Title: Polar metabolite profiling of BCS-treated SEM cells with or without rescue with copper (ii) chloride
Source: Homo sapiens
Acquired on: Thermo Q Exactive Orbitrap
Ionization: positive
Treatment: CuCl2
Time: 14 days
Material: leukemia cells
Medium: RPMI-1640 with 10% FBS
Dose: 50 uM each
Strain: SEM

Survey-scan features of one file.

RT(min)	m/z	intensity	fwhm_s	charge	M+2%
7.75	169.061	4.5e5	16	-	-
7.75	89.034	2.4e5	13	-	-
7.75	259.042	7.1e4	24	-	-
7.78	177.160	3.9e5	43	-	-
7.78	236.014	3.5e5	25	-	-
7.78	226.071	8.3e4	16	-	-
7.78	391.959	7.2e4	13	-	-
7.78	261.121	7.0e4	13	-	-
7.78	97.991	6.5e4	16	-	-
7.80	359.012	4.4e5	34	1	-
7.80	367.092	1.5e5	46	-	-
7.80	265.032	1.2e5	9	-	-
7.80	164.067	1.0e5	43	-	-
7.80	251.988	6.6e4	15	-	-
7.83	222.134	1.9e5	9	-	-
7.83	555.961	9.1e4	7	-	-
7.83	161.092	7.0e4	16	-	-
7.85	250.051	3.6e5	53	-	-
7.85	533.983	2.9e5	10	-	-
7.85	201.087	2.6e5	13	-	-
7.85	134.081	1.6e5	25	-	-
7.85	274.103	1.6e5	12	-	-
7.85	374.985	1.4e5	28	-	-
7.85	233.113	1.2e5	30	-	-
7.85	176.128	1.1e5	21	-	-
7.85	535.979	1.1e5	10	-	-
7.85	107.070	9.7e4	52	-	-
7.85	79.021	9.5e4	49	-	-
7.85	340.029	7.2e4	12	-	-
7.85	188.053	6.1e4	6	-	-
7.88	277.089	7.3e5	12	1	-
7.88	170.129	5.7e5	28	-	-
7.88	116.143	1.3e5	43	-	-
7.88	293.063	8.2e4	7	-	-
7.88	272.134	7.8e4	9	-	-
7.88	213.087	7.7e4	10	-	-
7.88	199.071	6.4e4	19	-	-
7.90	144.102	2.8e5	15	-	-
7.90	215.052	1.9e5	9	-	-
7.90	396.996	5.9e4	25	-	-
7.93	173.092	5.5e5	16	-	-
7.93	202.082	7.8e4	9	-	-
7.95	196.060	7.8e4	33	-	-
7.95	367.062	7.5e4	12	-	-
7.95	317.047	7.3e4	9	-	-
7.98	209.003	3.7e5	13	-	-
7.98	391.086	2.0e5	16	-	-
7.98	413.068	1.0e5	18	-	-
7.98	368.971	9.7e4	10	-	-
7.98	245.113	9.7e4	9	-	-
7.98	235.154	9.6e4	49	-	-
7.98	287.075	8.4e4	16	-	-
7.98	208.169	7.7e4	40	-	-
7.98	357.079	6.9e4	34	-	-
8.00	297.057	3.5e5	12	-	-
8.00	249.108	1.8e5	10	-	-
8.00	261.108	1.4e5	24	-	-
8.00	313.031	1.4e5	9	-	-
8.00	224.977	9.7e4	10	-	-
8.00	159.076	6.4e4	9	-	-
8.03	257.065	5.3e5	10	-	-
8.03	380.147	2.4e5	10	-	-
8.03	239.055	1.0e5	9	-	-
8.05	144.138	3.8e5	150	-	-
8.05	244.129	2.4e5	13	-	-
8.05	205.082	1.9e5	18	-	-
8.05	245.077	1.8e5	19	-	-
8.05	359.038	1.4e5	7	-	-
8.05	597.970	1.2e5	9	-	-
8.05	347.057	9.0e4	22	-	-
8.07	211.019	5.0e5	10	-	-
8.07	225.048	2.6e5	9	-	-
8.07	433.094	8.5e4	10	-	-
8.10	361.054	4.9e5	9	-	-
8.10	356.098	4.2e5	10	-	-
8.10	121.040	2.3e5	9	-	-
8.10	171.064	2.0e5	9	-	-
8.10	174.063	2.0e5	9	-	-
8.10	123.055	1.8e5	13	-	-
8.10	74.024	1.7e5	9	-	-
8.10	371.048	1.2e5	6	-	-
8.10	364.123	1.1e5	13	-	-
8.10	173.165	1.0e5	9	-	-
8.12	154.044	5.3e5	13	-	-
8.12	148.097	3.8e5	18	-	-
8.12	379.043	3.0e5	9	-	-
8.12	213.016	2.5e5	7	-	-
8.12	379.029	1.7e5	7	-	-
8.12	377.098	1.4e5	6	-	-
8.12	760.577	1.2e5	12	-	-
8.12	177.055	1.1e5	76	-	-
8.12	365.205	1.1e5	56	-	-
8.15	120.066	6.4e5	52	-	-
8.15	182.027	4.1e5	58	-	-
8.15	362.073	3.3e5	9	-	-
8.15	305.067	3.2e5	6	-	-
8.15	293.067	3.2e5	9	-	-
8.15	306.014	2.9e5	12	-	-
8.15	206.066	2.4e5	31	-	-
8.15	502.121	2.4e5	7	-	-
8.15	357.117	2.2e5	6	-	-
8.15	174.076	1.7e5	25	-	-
8.15	507.092	1.6e5	6	-	-
8.15	229.082	1.2e5	27	-	-
8.15	274.092	1.2e5	15	-	-
8.17	327.107	7.4e5	12	-	-
8.17	349.032	7.3e5	10	-	-
8.17	332.063	5.3e5	10	-	-
8.17	139.050	4.7e5	13	-	-
8.17	164.055	4.3e5	22	-	-
8.17	247.093	4.0e5	12	-	-
8.17	348.036	2.3e5	6	-	-
8.17	242.066	1.9e5	21	-	-
8.17	308.012	1.5e5	9	-	-
8.17	143.118	9.0e4	12	-	-
8.20	129.102	7.2e5	130	-	-
8.20	183.040	5.1e5	10	-	-
8.20	186.076	4.5e5	10	-	-
8.20	438.099	4.5e5	6	-	-
8.20	294.054	4.4e5	352	-	-
8.20	159.186	3.2e5	24	-	-
8.20	379.100	3.1e5	9	-	-
8.20	443.072	3.0e5	7	-	-
8.20	283.042	2.9e5	21	-	-
8.20	305.110	2.9e5	7	-	-
8.20	355.041	2.4e5	9	-	-
8.20	184.073	2.2e5	19	-	-
8.20	391.079	2.1e5	6	-	-
8.20	112.087	1.8e5	73	-	-
8.20	158.081	1.7e5	25	-	-
8.20	194.102	1.6e5	25	-	-
8.20	275.087	1.4e5	13	-	-
8.20	105.074	1.3e5	19	-	-
8.22	178.071	6.7e5	19	-	-
8.22	413.061	5.6e5	6	-	-
8.22	302.052	5.5e5	9	-	-
8.22	98.984	5.4e5	12	-	-
8.22	117.113	5.2e5	18	-	-
8.22	285.013	5.2e5	7	-	-
8.22	344.089	4.8e5	7	-	-
8.22	227.103	4.7e5	12	-	-
8.22	232.081	4.6e5	30	-	-
8.22	194.118	4.5e5	166	-	-
8.22	349.090	4.5e5	7	-	-
8.22	160.060	4.4e5	13	-	-
8.22	331.043	3.7e5	13	-	-
8.22	245.113	3.7e5	12	-	-
8.22	194.085	3.5e5	22	-	-
8.22	325.030	3.2e5	6	-	-
8.22	230.066	3.0e5	21	-	-
8.22	603.070	3.0e5	9	-	-
8.22	281.067	2.9e5	9	-	-
8.22	222.097	2.6e5	46	-	-
8.22	142.050	2.6e5	25	-	-
8.22	140.071	2.5e5	9	-	-
8.22	140.011	2.4e5	6	-	-
8.22	160.097	2.3e5	67	-	-
8.22	345.080	2.3e5	28	-	-
8.22	235.092	2.2e5	13	-	-
8.22	347.096	2.1e5	10	-	-
8.22	234.097	2.0e5	24	-	-
8.22	168.069	2.0e5	24	-	-
8.22	718.053	2.0e5	9	-	-
8.22	605.061	2.0e5	10	-	-
8.22	348.092	1.7e5	9	-	-
8.22	171.076	1.7e5	18	-	-
8.22	142.123	1.6e5	37	-	-
8.22	317.145	1.5e5	6	-	-
8.22	313.175	1.3e5	16	-	-
8.25	90.055	6.8e5	13	-	-
8.25	261.060	6.1e5	13	-	-
8.25	166.071	5.2e5	22	-	-
8.25	293.010	4.6e5	13	-	-
8.25	315.069	4.1e5	19	-	-
8.25	130.050	4.0e5	19	-	-
8.25	355.063	3.7e5	12	-	-
8.25	344.135	3.1e5	7	-	-
8.25	213.094	3.0e5	19	-	-
8.25	113.107	2.9e5	147	-	-
8.25	221.042	2.6e5	7	-	-
8.25	258.058	2.6e5	13	-	-
8.25	351.027	2.4e5	12	-	-
8.25	195.061	2.4e5	15	-	-
8.25	219.057	2.3e5	25	-	-
8.25	301.053	2.2e5	28	-	-
8.25	658.063	1.9e5	10	-	-
8.25	440.942	1.9e5	13	-	-
8.25	154.050	1.8e5	24	-	-
8.25	350.107	1.6e5	22	-	-
8.25	144.066	1.5e5	41	-	-
8.25	255.048	1.5e5	12	-	-
8.25	351.045	1.4e5	18	-	-
8.25	178.035	1.4e5	25	-	-
8.25	127.050	1.1e5	15	-	-
8.27	190.071	7.6e5	18	-	-
8.27	147.065	7.4e5	9	-	-
8.27	173.044	6.8e5	12	-	-
8.27	208.081	6.4e5	18	-	-
8.27	200.113	5.8e5	9	-	-
8.27	244.190	5.7e5	95	-	-
8.27	382.999	5.5e5	9	-	-
8.27	326.088	5.5e5	16	-	-
8.27	248.076	5.0e5	12	-	-
8.27	111.044	5.0e5	9	-	-
8.27	340.986	4.9e5	7	-	-
8.27	167.034	4.5e5	13	-	-
8.27	503.050	4.1e5	12	-	-
8.27	283.078	3.5e5	13	-	-
8.27	287.043	3.5e5	10	-	-
8.27	100.112	3.5e5	44	-	-
8.27	395.045	3.3e5	12	-	-
8.27	156.029	3.2e5	18	-	-
8.27	260.076	2.9e5	22	-	-
8.27	276.071	2.9e5	10	-	-
8.27	139.039	2.8e5	10	-	-
8.27	241.018	2.4e5	6	-	-
8.27	138.055	2.4e5	15	-	-
8.27	322.076	2.3e5	13	-	-
8.27	154.086	2.2e5	22	-	-
8.27	191.055	2.2e5	9	-	-
8.27	262.003	2.1e5	9	-	-
8.27	250.988	2.0e5	13	-	-
8.27	384.149	1.9e5	10	-	-
8.27	335.015	1.9e5	16	-	-
8.27	169.049	1.7e5	15	-	-
8.27	147.080	1.7e5	30	-	-
8.27	125.035	1.6e5	7	-	-
8.27	309.041	1.6e5	9	-	-
8.27	276.003	1.5e5	6	-	-
8.27	84.044	1.5e5	18	-	-
8.27	276.195	1.5e5	22	-	-
8.27	406.130	1.4e5	13	-	-
8.27	232.043	1.4e5	7	-	-
8.27	193.133	1.4e5	41	-	-
8.27	400.242	1.3e5	25	-	-
8.27	215.066	1.3e5	9	-	-
8.27	214.180	1.2e5	28	-	-
8.27	305.084	1.2e5	37	-	-
8.27	100.039	1.1e5	15	-	-
8.29	393.049	7.8e5	12	-	-
8.29	179.040	7.6e5	12	-	-
8.29	707.070	7.5e5	12	-	-
8.29	287.059	7.5e5	7	-	-
8.29	391.052	7.4e5	12	-	-
8.29	285.046	7.2e5	12	-	-
8.29	293.041	6.5e5	10	-	-
8.29	233.066	6.4e5	18	-	-
8.29	250.092	6.2e5	13	-	-
8.29	173.008	6.1e5	7	-	-
8.29	360.967	6.1e5	9	-	-
8.29	259.043	5.8e5	12	-	-
8.29	442.058	5.7e5	12	-	-
8.29	315.174	5.4e5	12	1	-
8.29	283.050	5.0e5	10	-	-
8.29	140.034	5.0e5	10	-	-
8.29	275.076	4.9e5	13	-	-
8.29	450.046	4.9e5	12	-	-
8.29	254.087	4.4e5	9	-	-
8.29	418.960	4.3e5	10	-	-
8.29	179.034	4.3e5	12	-	-
8.29	310.111	4.3e5	15	-	-
8.29	103.039	4.2e5	7	-	-
8.29	389.055	3.9e5	9	-	-
8.29	366.974	3.9e5	9	-	-
8.29	402.066	3.9e5	6	-	-
8.29	721.050	3.7e5	12	-	-
8.29	184.081	3.7e5	7	-	-
8.29	495.062	3.7e5	9	-	-
8.29	226.092	3.6e5	9	-	-
8.29	322.008	3.6e5	9	-	-
8.29	231.049	3.6e5	13	-	-
8.29	304.086	3.5e5	6	-	-
8.29	185.027	3.5e5	12	-	-
8.29	113.023	3.5e5	9	-	-
8.29	212.087	3.4e5	16	-	-
8.29	85.028	3.0e5	9	-	-
8.29	552.061	3.0e5	9	-	-
8.29	554.053	2.9e5	12	-	-
8.29	287.075	2.8e5	10	-	-
8.29	79.229	2.8e5	10	-	-
8.29	660.060	2.8e5	10	-	-
8.29	296.097	2.7e5	10	-	-
8.29	607.058	2.6e5	9	-	-
8.29	223.007	2.6e5	6	-	-
8.29	181.037	2.5e5	12	-	-
8.29	137.023	2.5e5	9	-	-
8.29	344.040	2.5e5	9	-	-
8.29	229.957	2.4e5	7	-	-
8.29	374.985	2.3e5	9	-	-
8.29	181.049	2.3e5	12	-	-
8.29	79.007	2.3e5	10	-	-
8.29	184.006	2.3e5	13	-	-
8.29	278.973	2.3e5	7	-	-
8.29	383.216	2.3e5	22	-	-
8.29	338.341	2.2e5	12	-	-
8.29	219.050	2.2e5	7	-	-
8.29	174.040	2.2e5	18	-	-
8.29	79.450	2.1e5	9	-	-
8.29	289.041	2.1e5	6	-	-
8.29	123.014	2.0e5	12	-	-
8.29	241.034	2.0e5	6	-	-
8.29	300.994	2.0e5	9	-	-
8.29	171.029	2.0e5	7	-	-
8.29	373.074	2.0e5	13	-	-
8.29	553.059	2.0e5	10	-	-
8.29	234.061	2.0e5	6	-	-
8.29	275.031	1.9e5	12	-	-
8.29	176.055	1.9e5	22	-	-
8.29	662.057	1.8e5	7	-	-
8.29	160.024	1.8e5	15	-	-
8.29	117.070	1.8e5	7	-	-
8.29	213.039	1.7e5	6	-	-
8.29	135.044	1.6e5	7	-	-
8.29	239.055	1.6e5	10	-	-
8.29	270.117	1.6e5	9	-	-
8.29	299.074	1.6e5	10	-	-
8.29	326.106	1.4e5	21	-	-
8.29	343.064	1.4e5	10	-	-
8.29	162.040	1.4e5	9	-	-
8.29	433.094	1.4e5	9	-	-
8.29	128.107	1.4e5	96	-	-
8.29	188.092	1.3e5	18	-	-
8.32	143.034	7.5e5	10	-	-
8.32	146.045	6.6e5	10	-	-
8.32	212.056	6.1e5	10	-	-
8.32	263.076	6.1e5	9	-	-
8.32	197.045	6.0e5	12	-	-
8.32	185.044	5.8e5	15	-	-
8.32	128.034	5.7e5	18	-	-
8.32	292.102	5.4e5	10	-	-
8.32	215.055	5.2e5	12	-	-
8.32	157.049	5.1e5	9	-	-
8.32	262.092	4.8e5	21	-	-
8.32	286.039	4.6e5	7	-	-
8.32	246.061	3.7e5	7	-	-
8.32	308.097	3.4e5	9	-	-
8.32	257.065	3.2e5	12	-	-
8.32	198.097	3.1e5	7	-	-
8.32	342.102	3.1e5	12	-	-
8.32	294.082	3.0e5	18	-	-
8.32	434.934	2.9e5	12	-	-
8.32	208.045	2.7e5	9	-	-
8.32	331.064	2.7e5	10	-	-
8.32	151.039	2.7e5	7	-	-
8.32	305.058	2.6e5	19	-	-
8.32	183.029	2.5e5	7	-	-
8.32	125.023	2.3e5	7	-	-
8.32	168.077	2.3e5	9	-	-
8.32	266.087	2.2e5	18	-	-
8.32	375.089	2.2e5	18	-	-
8.32	317.085	2.2e5	6	-	-
8.32	225.039	2.1e5	7	-	-
8.32	190.035	2.1e5	7	-	-
8.32	268.102	2.0e5	13	-	-
8.32	127.039	2.0e5	9	-	-
8.32	367.004	1.9e5	10	-	-
8.32	201.040	1.9e5	7	-	-
8.32	123.044	1.9e5	9	-	-
8.32	274.056	1.6e5	13	-	-
8.32	172.097	1.6e5	25	-	-
8.32	552.038	1.6e5	18	-	-
8.32	187.060	1.3e5	16	-	-
8.34	319.041	5.3e5	10	-	-
8.34	202.071	4.4e5	22	-	-
8.34	221.065	4.2e5	12	-	-
8.34	238.092	3.6e5	12	-	-
8.34	810.128	3.4e5	15	-	-
8.34	162.076	3.3e5	48	-	-
8.34	147.040	3.1e5	6	-	-
8.34	165.087	2.9e5	24	-	-
8.34	121.028	2.7e5	13	-	-
8.34	199.071	2.6e5	13	-	-
8.34	289.053	2.5e5	10	-	-
8.34	180.087	2.3e5	21	-	-
8.34	264.071	2.2e5	18	-	-
8.34	326.144	2.2e5	9	-	-
8.34	371.059	2.2e5	9	-	-
8.34	347.057	2.1e5	24	-	-
8.34	313.054	1.7e5	13	-	-
8.34	150.076	1.7e5	27	-	-
8.34	317.047	1.5e5	10	-	-
8.34	139.075	1.5e5	25	-	-
8.34	319.063	1.4e5	13	-	-
8.34	189.087	1.4e5	9	-	-
8.34	361.075	1.3e5	13	-	-
8.37	258.110	7.2e5	10	-	-
8.37	243.048	4.8e5	21	-	-
8.37	192.087	3.5e5	13	-	-
8.37	174.998	3.2e5	7	-	-
8.37	273.058	3.1e5	28	-	-
8.37	236.998	1.8e5	6	-	-
8.37	134.081	1.7e5	12	-	-
8.37	291.069	1.4e5	24	-	-
8.39	153.090	3.2e5	19	-	-
8.42	106.086	4.7e5	33	-	-
8.42	630.045	1.0e5	14	-	-
8.42	174.088	9.6e4	11	-	-
8.42	230.113	6.2e4	8	-	-
8.44	322.105	1.9e5	11	-	-
8.44	151.112	7.9e4	15	-	-
